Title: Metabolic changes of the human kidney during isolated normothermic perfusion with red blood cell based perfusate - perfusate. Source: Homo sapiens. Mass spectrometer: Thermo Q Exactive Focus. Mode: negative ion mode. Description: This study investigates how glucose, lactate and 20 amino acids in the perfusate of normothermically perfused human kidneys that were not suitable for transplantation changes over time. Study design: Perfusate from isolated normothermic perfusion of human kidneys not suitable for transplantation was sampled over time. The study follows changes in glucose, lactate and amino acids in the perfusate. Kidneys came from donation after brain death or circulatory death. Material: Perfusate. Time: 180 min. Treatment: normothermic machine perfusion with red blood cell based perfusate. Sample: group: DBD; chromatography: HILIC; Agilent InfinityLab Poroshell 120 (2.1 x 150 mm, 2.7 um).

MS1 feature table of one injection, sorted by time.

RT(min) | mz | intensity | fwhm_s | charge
12.81 | 499.872 | 3.1e4 | 2 | -
12.81 | 222.935 | 2.9e4 | 3 | -
12.83 | 344.319 | 4.6e4 | 9 | -
12.83 | 155.066 | 3.9e4 | 2 | -
12.83 | 239.039 | 3.3e4 | 3 | -
12.83 | 305.875 | 7.1e4 | 3 | -
12.83 | 197.014 | 6.1e4 | 2 | -
12.83 | 142.245 | 4.3e4 | 8 | -
12.83 | 417.869 | 3.9e4 | 7 | -
12.83 | 254.897 | 3.7e4 | 10 | -
12.83 | 139.804 | 3.5e4 | 7 | -
12.84 | 135.045 | 4.7e4 | 17 | -
12.84 | 430.849 | 4.1e4 | 4 | -
12.84 | 280.968 | 4.0e4 | 5 | -
12.84 | 278.986 | 5.5e4 | 3 | -
12.84 | 254.961 | 5.3e4 | 13 | -
12.84 | 155.066 | 3.9e4 | 4 | -
12.85 | 174.895 | 2.5e5 | 3 | -
12.85 | 293.926 | 4.5e4 | 7 | -
12.86 | 224.096 | 6.8e4 | 49 | -
12.86 | 231.023 | 3.2e4 | 4 | -
12.86 | 151.040 | 4.5e4 | 4 | -
12.86 | 113.024 | 3.8e4 | 6 | -
12.87 | 82.003 | 8.6e4 | 3 | -
12.87 | 141.054 | 4.7e4 | 5 | -
12.87 | 343.820 | 3.8e4 | 7 | -
12.87 | 136.991 | 3.5e4 | 3 | -
12.88 | 134.973 | 1.4e5 | 29 | -
12.88 | 76.979 | 4.4e4 | 6 | -
12.88 | 134.865 | 5.3e4 | 4 | -
12.88 | 486.020 | 3.4e4 | 3 | -
12.88 | 173.282 | 3.1e4 | 4 | -
12.89 | 157.994 | 5.3e4 | 15 | -
12.89 | 201.412 | 5.2e4 | 9 | -
12.89 | 145.077 | 3.9e4 | 3 | -
12.89 | 274.887 | 3.3e4 | 7 | -
12.89 | 265.147 | 3.1e4 | 3 | -
12.89 | 122.967 | 3.0e4 | 12 | -
12.89 | 116.962 | 3.0e4 | 4 | -
12.89 | 274.916 | 2.0e5 | 29 | -
12.89 | 123.021 | 8.9e4 | 5 | -
12.89 | 196.866 | 5.5e4 | 6 | -
12.89 | 111.947 | 4.3e4 | 28 | -
12.89 | 188.966 | 3.3e4 | 2 | -
12.89 | 317.976 | 3.1e4 | 8 | -
12.89 | 248.973 | 2.9e4 | 3 | -
12.90 | 115.007 | 2.5e5 | 2 | -
12.90 | 138.936 | 3.9e4 | 7 | -
12.90 | 243.134 | 3.6e4 | 6 | -
12.90 | 172.088 | 3.5e4 | 4 | -
12.90 | 79.957 | 2.9e4 | 3 | -
12.90 | 174.893 | 2.6e5 | 3 | -
12.90 | 354.891 | 4.1e4 | 8 | -
12.90 | 253.217 | 3.4e4 | 13 | -
12.90 | 169.086 | 3.3e4 | 3 | -
12.90 | 151.061 | 3.2e4 | 2 | -
12.91 | 80.012 | 1.8e5 | 16 | -
12.91 | 91.031 | 6.3e4 | 10 | -
12.91 | 125.900 | 4.7e4 | 5 | -
12.91 | 175.005 | 4.6e4 | 4 | -
12.91 | 183.004 | 3.6e4 | 4 | -
12.91 | 96.986 | 3.5e4 | 8 | -
12.91 | 153.991 | 3.4e4 | 4 | -
12.91 | 157.050 | 1.5e5 | 22 | -
12.91 | 189.077 | 8.5e4 | 10 | -
12.91 | 174.899 | 7.1e4 | 4 | -
12.91 | 140.981 | 4.5e4 | 2 | -
12.91 | 325.184 | 3.0e4 | 12 | -
12.92 | 162.041 | 1.0e5 | 8 | -
12.92 | 115.003 | 5.0e4 | 18 | -
12.92 | 111.000 | 5.7e4 | 88 | -
12.92 | 132.030 | 4.6e4 | 4 | -
12.92 | 135.030 | 3.0e4 | 10 | -
12.93 | 161.045 | 2.4e5 | 16 | -
12.93 | 149.108 | 3.8e4 | 14 | -
12.93 | 178.980 | 3.4e4 | 6 | -
12.93 | 189.040 | 3.4e4 | 8 | -
12.93 | 171.066 | 3.0e4 | 6 | -
12.94 | 370.060 | 1.8e5 | 28 | -
12.94 | 570.848 | 1.6e5 | 34 | -
12.94 | 466.013 | 1.2e5 | 26 | -
12.94 | 229.119 | 1.0e5 | 9 | -
12.94 | 123.021 | 1.0e5 | 9 | -
12.94 | 241.217 | 5.4e4 | 22 | -
12.94 | 344.319 | 5.3e4 | 4 | -
12.94 | 659.986 | 4.7e4 | 12 | -
12.94 | 111.020 | 4.5e4 | 11 | -
12.94 | 144.029 | 4.2e4 | 4 | -
12.94 | 329.030 | 3.8e4 | 5 | -
12.94 | 407.838 | 2.9e4 | 4 | -
12.94 | 187.072 | 3.9e4 | 10 | -
12.94 | 304.078 | 3.1e4 | 7 | -
12.94 | 214.910 | 3.0e4 | 7 | -
12.94 | 158.956 | 2.9e4 | 3 | -
12.95 | 166.022 | 1.7e5 | 19 | -
12.95 | 235.953 | 7.8e4 | 6 | -
12.95 | 191.055 | 6.7e4 | 11 | -
12.95 | 249.986 | 3.1e4 | 3 | -
12.95 | 80.974 | 2.4e5 | 92 | -
12.95 | 239.016 | 1.9e5 | 5 | -
